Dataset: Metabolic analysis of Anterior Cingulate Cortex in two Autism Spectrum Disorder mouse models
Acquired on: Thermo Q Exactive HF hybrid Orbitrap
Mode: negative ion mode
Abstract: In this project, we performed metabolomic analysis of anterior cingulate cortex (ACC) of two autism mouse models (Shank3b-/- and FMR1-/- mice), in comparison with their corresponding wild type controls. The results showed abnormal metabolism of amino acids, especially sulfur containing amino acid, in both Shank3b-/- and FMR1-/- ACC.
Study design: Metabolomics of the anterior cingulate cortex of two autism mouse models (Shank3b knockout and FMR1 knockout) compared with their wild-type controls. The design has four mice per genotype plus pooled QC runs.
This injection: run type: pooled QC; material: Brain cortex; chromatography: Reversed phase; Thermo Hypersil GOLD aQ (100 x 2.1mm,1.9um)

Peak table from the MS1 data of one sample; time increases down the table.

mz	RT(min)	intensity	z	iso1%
778.5437	16.74	5.8e4	1	54
879.6045	16.74	4.8e4	-	-
923.4779	16.74	4.2e4	1	92
902.4677	16.74	2.2e4	-	-
868.6886	16.75	2.6e5	1	51
780.5562	16.75	2.0e5	-	-
954.5707	16.75	1.6e5	1	58
767.5433	16.75	1.6e5	-	-
786.6122	16.75	1.3e5	-	-
938.5753	16.75	1.2e5	1	66
958.4832	16.75	9.1e4	-	-
722.4872	16.75	8.2e4	-	-
841.6745	16.75	5.4e4	-	-
841.1380	16.75	4.4e4	-	-
841.6563	16.75	3.9e4	-	-
976.5490	16.75	3.7e4	-	-
848.5099	16.75	3.6e4	-	-
791.4817	16.75	3.1e4	-	-
776.5837	16.75	2.9e4	-	-
559.4743	16.75	2.5e4	-	-
813.5502	16.76	1.4e5	-	-
721.4830	16.76	9.8e4	-	-
512.2748	16.76	5.2e4	-	-
807.5986	16.76	5.0e4	-	-
815.4471	16.76	3.4e4	-	-
763.4538	16.76	2.6e4	-	-
777.4706	16.77	1.3e5	1	39
745.5075	16.77	5.7e4	-	-
842.0383	16.77	3.8e4	-	-
924.5927	16.77	4.9e4	-	-
799.4527	16.77	3.2e4	-	-
772.5157	16.77	2.8e4	-	-
925.9786	16.78	2.5e4	-	-
840.1179	16.78	6.5e4	1	55
776.5223	16.78	5.7e4	1	53
804.5205	16.78	4.7e4	-	-
746.1325	16.78	2.9e4	-	-
958.9850	16.79	8.2e4	-	-
992.3194	16.79	3.3e4	1	48
960.5546	16.80	3.4e4	-	-
840.6985	16.80	3.1e4	-	-
908.5610	16.80	3.0e4	-	-
605.4795	16.80	2.9e4	-	-
971.3138	16.81	7.0e4	2	79
582.3790	16.83	3.8e4	-	-
841.0416	16.83	3.3e4	1	47
916.9761	16.83	2.4e4	-	-
992.8211	16.84	2.8e4	-	-
972.3170	16.84	3.1e4	-	-
554.3482	16.85	9.7e4	1	28
580.3639	16.85	5.1e4	-	-
965.5468	16.85	2.5e4	-	-
